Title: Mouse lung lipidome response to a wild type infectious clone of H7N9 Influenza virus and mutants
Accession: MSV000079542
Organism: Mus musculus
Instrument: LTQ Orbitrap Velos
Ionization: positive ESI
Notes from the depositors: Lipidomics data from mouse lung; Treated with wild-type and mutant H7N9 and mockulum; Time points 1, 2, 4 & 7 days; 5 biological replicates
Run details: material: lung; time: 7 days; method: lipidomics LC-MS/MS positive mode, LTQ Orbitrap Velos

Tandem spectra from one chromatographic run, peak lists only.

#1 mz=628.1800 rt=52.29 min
* (237.079 1.00)
* (239.076 0.44)
* (238.080 0.29)
* (357.068 0.04)
* (311.098 0.04)
* (313.096 0.03)

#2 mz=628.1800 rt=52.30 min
* (237.021 1.00)
* (239.017 0.51)
* (238.002 0.38)
* (341.280 0.21)
* (311.064 0.13)
* (313.040 0.12)
* (610.940 0.10)
* (312.054 0.07)
* (579.084 0.05)
* (342.242 0.04)

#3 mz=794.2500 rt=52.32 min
* (652.589 1.00)
* (745.238 0.64)
* (184.025 0.49)
* (759.205 0.26)
* (505.129 0.24)
* (507.144 0.22)
* (650.601 0.21)
* (651.602 0.19)
* (506.173 0.13)
* (744.375 0.13)
* (431.124 0.13)
* (185.024 0.11)
* (735.553 0.10)
* (447.145 0.10)
* (653.565 0.09)
* (775.667 0.08)
* (734.545 0.08)
* (357.102 0.07)

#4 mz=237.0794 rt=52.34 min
* (237.080 1.00)
* (195.036 0.50)
* (116.968 0.39)
* (134.979 0.05)
* (223.064 0.04)

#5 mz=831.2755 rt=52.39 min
* (647.500 1.00)
* (146.982 0.69)
* (184.073 0.65)
* (648.504 0.54)
* (625.517 0.13)
* (771.493 0.10)
* (626.521 0.06)
* (339.291 0.06)
* (772.495 0.05)
* (237.080 0.03)
* (185.077 0.03)

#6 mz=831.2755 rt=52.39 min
* (771.526 1.00)
* (772.527 0.46)
* (647.538 0.17)
* (648.565 0.07)

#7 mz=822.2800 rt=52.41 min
* (804.560 1.00)
* (184.047 0.67)
* (803.656 0.64)
* (762.601 0.60)
* (745.354 0.45)
* (759.220 0.40)
* (507.096 0.40)
* (505.168 0.37)
* (506.073 0.34)
* (431.148 0.33)
* (744.680 0.30)
* (763.618 0.28)
* (283.062 0.26)
* (433.119 0.20)
* (357.071 0.16)
* (504.169 0.16)
* (447.179 0.15)
* (430.183 0.14)

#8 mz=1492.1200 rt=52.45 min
* (759.593 1.00)
* (733.583 0.79)
* (760.587 0.54)
* (758.579 0.52)
* (732.616 0.51)
* (734.576 0.50)
* (773.683 0.15)
* (747.643 0.11)
* (774.682 0.11)
* (1433.134 0.10)
* (772.638 0.08)
* (748.659 0.07)
* (746.612 0.06)
* (942.688 0.05)
* (916.788 0.05)
* (917.578 0.04)

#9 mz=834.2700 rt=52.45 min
* (184.048 1.00)
* (649.599 0.23)
* (816.602 0.20)
* (774.652 0.16)
* (815.689 0.11)
* (185.062 0.09)
* (775.497 0.07)
* (355.127 0.05)
* (446.438 0.04)
* (389.308 0.04)
* (207.090 0.04)
* (371.158 0.04)
* (554.468 0.04)
* (627.722 0.03)

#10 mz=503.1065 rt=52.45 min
* (149.045 1.00)
* (299.062 0.75)
* (281.051 0.63)
* (344.976 0.48)
* (167.055 0.25)
* (221.085 0.19)
* (326.965 0.13)
* (359.030 0.11)
* (163.016 0.08)
* (147.066 0.08)
* (125.000 0.07)
* (239.095 0.07)
* (443.258 0.05)
* (341.018 0.05)
* (415.039 0.05)

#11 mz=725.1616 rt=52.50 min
* (542.490 1.00)
* (184.073 0.71)
* (666.483 0.37)
* (185.077 0.13)
* (146.981 0.11)
* (186.077 0.10)
* (676.069 0.06)
* (108.984 0.05)
* (516.509 0.05)
* (373.437 0.05)
* (174.985 0.05)
* (397.230 0.04)
* (337.272 0.04)
* (357.362 0.04)
* (255.805 0.04)
* (109.932 0.04)
* (224.763 0.04)
* (213.751 0.04)

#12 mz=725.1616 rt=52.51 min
* (666.558 1.00)
* (388.273 0.76)
* (389.286 0.39)
* (584.589 0.38)
* (707.588 0.24)
* (337.301 0.15)
* (706.579 0.15)
* (583.595 0.14)
* (184.045 0.13)
* (338.342 0.12)
* (364.290 0.11)
* (680.538 0.11)
* (542.488 0.08)
* (363.265 0.07)
* (600.636 0.06)
* (185.052 0.05)
* (362.323 0.05)
* (665.531 0.05)

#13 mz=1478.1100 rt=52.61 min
* (758.620 1.00)
* (720.607 0.88)
* (772.627 0.14)
* (734.607 0.13)
* (941.743 0.06)
* (1419.221 0.06)
* (903.650 0.05)

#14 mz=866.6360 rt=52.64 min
* (681.678 1.00)
* (808.721 0.36)
* (725.685 0.17)
* (848.798 0.16)
* (781.567 0.10)
* (807.576 0.07)
* (184.139 0.06)
* (803.798 0.04)
* (805.970 0.04)
* (683.610 0.03)
* (682.517 0.03)
* (673.531 0.03)
* (718.602 0.03)
* (680.573 0.03)
* (849.698 0.03)

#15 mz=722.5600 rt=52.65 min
* (184.073 1.00)
* (185.077 0.24)
* (186.078 0.10)
* (146.982 0.04)

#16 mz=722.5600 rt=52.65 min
* (183.987 1.00)
* (598.559 0.35)
* (184.997 0.32)
* (362.252 0.18)
* (186.030 0.13)
* (364.280 0.06)
* (704.567 0.05)

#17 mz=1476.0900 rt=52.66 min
* (718.659 1.00)
* (758.577 0.80)
* (942.703 0.54)
* (941.755 0.48)
* (759.621 0.43)
* (756.629 0.35)
* (717.759 0.23)
* (743.541 0.20)
* (772.670 0.17)
* (760.460 0.17)
* (732.642 0.16)
* (744.702 0.14)
* (773.715 0.12)
* (1459.012 0.11)
* (901.765 0.09)
* (958.735 0.08)
* (683.750 0.07)
* (882.689 0.06)

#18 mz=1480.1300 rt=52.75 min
* (759.650 1.00)
* (721.638 0.92)
* (760.638 0.65)
* (720.623 0.59)
* (758.669 0.55)
* (722.646 0.45)
* (773.679 0.15)
* (774.696 0.14)
* (735.658 0.12)
* (1421.250 0.11)
* (772.749 0.09)
* (734.574 0.08)
* (736.702 0.07)
* (942.815 0.06)
* (904.694 0.05)
* (905.774 0.04)
* (943.754 0.04)

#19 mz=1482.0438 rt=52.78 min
* (760.733 1.00)
* (722.612 0.98)
* (761.668 0.89)
* (759.755 0.71)
* (723.601 0.62)
* (721.698 0.61)
* (720.649 0.30)
* (762.778 0.28)
* (758.643 0.28)
* (766.586 0.22)
* (776.803 0.15)
* (774.734 0.14)
* (749.809 0.13)
* (944.869 0.12)
* (735.737 0.11)
* (1423.093 0.11)
* (715.883 0.09)
* (575.709 0.08)

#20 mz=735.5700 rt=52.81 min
* (184.073 1.00)
* (185.077 0.25)
* (186.078 0.15)
* (125.000 0.03)

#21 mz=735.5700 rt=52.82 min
* (183.985 1.00)
* (184.977 0.32)
* (185.972 0.20)
* (676.496 0.15)
* (187.042 0.03)
* (552.590 0.03)

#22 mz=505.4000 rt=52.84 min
* (487.365 1.00)
* (488.493 0.49)
* (460.392 0.45)
* (184.014 0.43)
* (281.134 0.34)
* (283.066 0.33)
* (282.035 0.27)
* (489.142 0.24)
* (417.133 0.24)
* (469.528 0.16)
* (446.335 0.14)
* (447.367 0.14)
* (470.458 0.12)
* (221.139 0.12)
* (445.389 0.10)
* (497.049 0.10)
* (400.717 0.09)
* (415.230 0.08)

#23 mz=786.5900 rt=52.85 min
* (183.964 1.00)
* (184.954 0.26)
* (743.483 0.14)
* (645.605 0.11)
* (186.030 0.09)

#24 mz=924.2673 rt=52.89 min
* (889.147 1.00)
* (429.017 0.30)
* (355.016 0.25)
* (371.200 0.16)
* (445.125 0.15)
* (887.733 0.08)
* (503.165 0.06)
* (281.194 0.06)
* (577.206 0.05)
* (865.707 0.03)
* (341.117 0.03)
* (918.085 0.03)

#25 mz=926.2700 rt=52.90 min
* (891.201 1.00)
* (429.151 0.25)
* (431.224 0.16)
* (357.099 0.13)
* (343.145 0.11)
* (356.283 0.09)
* (521.218 0.08)
* (825.729 0.08)
* (372.219 0.08)
* (503.208 0.07)
* (430.156 0.06)
* (635.287 0.06)
* (890.081 0.06)
* (373.165 0.05)
* (536.491 0.05)
* (447.080 0.05)
* (780.454 0.05)
* (341.076 0.04)

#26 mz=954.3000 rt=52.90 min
* (431.063 1.00)
* (429.128 0.89)
* (355.139 0.77)
* (891.231 0.74)
* (430.166 0.59)
* (357.119 0.43)
* (446.196 0.43)
* (356.153 0.35)
* (371.122 0.31)
* (577.209 0.23)
* (505.248 0.23)
* (653.327 0.22)
* (297.988 0.20)
* (447.212 0.19)
* (372.273 0.16)
* (936.910 0.15)
* (503.149 0.14)
* (341.065 0.13)

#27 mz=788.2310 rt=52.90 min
* (184.073 1.00)
* (120.966 0.22)
* (164.008 0.16)
* (185.077 0.15)
* (647.500 0.14)
* (186.078 0.11)
* (125.000 0.06)
* (339.290 0.05)
* (95.086 0.04)
* (625.513 0.03)

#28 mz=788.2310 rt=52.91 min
* (745.556 1.00)
* (647.513 0.99)
* (603.570 0.32)
* (183.986 0.26)
* (371.049 0.14)
* (355.052 0.14)
* (445.064 0.09)
* (665.506 0.07)
* (184.994 0.05)
* (429.057 0.05)
* (744.716 0.05)
* (186.006 0.04)
* (648.148 0.03)
* (770.624 0.03)

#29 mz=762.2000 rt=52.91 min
* (184.073 1.00)
* (185.077 0.33)
* (186.078 0.26)
* (621.484 0.07)
* (355.070 0.04)
* (187.081 0.04)
* (357.068 0.03)

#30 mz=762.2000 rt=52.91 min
* (183.985 1.00)
* (373.058 0.51)
* (371.079 0.43)
* (355.034 0.37)
* (184.994 0.36)
* (357.039 0.33)
* (447.071 0.32)
* (372.067 0.27)
* (186.011 0.26)
* (621.513 0.21)
* (431.175 0.19)
* (356.045 0.19)
* (719.488 0.19)
* (445.185 0.15)
* (446.133 0.14)
* (429.098 0.11)
* (267.010 0.08)
* (430.026 0.07)
